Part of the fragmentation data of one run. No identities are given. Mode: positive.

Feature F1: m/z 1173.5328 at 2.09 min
511.1970 100
380.1566 32
1155.5221 29
610.2654 15
512.2018 12
472.2156 11
547.2464 8
1156.5228 7
454.2048 7
444.2209 7
565.2448 7
355.1366 7
352.1618 7
582.2709 5
172.0718 4
697.2968 4
367.1727 4
335.1347 4
494.1695 4
1173.5262 3
1138.4933 3
680.2709 3

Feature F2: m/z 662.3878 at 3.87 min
277.1660 100
234.1238 42
390.2501 34
249.1711 30
229.1548 9
278.1696 9
342.2388 6
362.2553 6
391.2531 5
235.1276 3
250.1745 3

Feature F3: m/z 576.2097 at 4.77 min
329.1048 100
315.0891 97
303.0892 45
261.0057 45
188.9846 27
200.9844 26
327.0891 23
311.0944 22
297.0784 17
285.0784 17
218.9952 14
174.9690 14
198.9689 14
156.9584 13
273.0058 12
317.1052 12
287.0211 12
216.9799 11
243.0684 11
330.1073 10
316.0919 10
285.0064 9

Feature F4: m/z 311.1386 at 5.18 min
293.1285 100
311.1390 22
294.1319 13
250.0734 3

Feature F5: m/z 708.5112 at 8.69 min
551.3284 100
495.2662 76
607.3915 73
552.3319 21
663.4537 19
608.3948 19
496.2694 13
664.4587 7
439.2039 5
123.0803 3

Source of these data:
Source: Variovorax sp. YR752
Instrument: Q Exactive
This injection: extract: methanol-water (1:1); strain: Variovorax sp. YR752; method: C18 reverse phase, positive mode, Q Exactive; material: culture supernatant; medium: R2A
Title: Populus trees 153 microbial isolates
MassIVE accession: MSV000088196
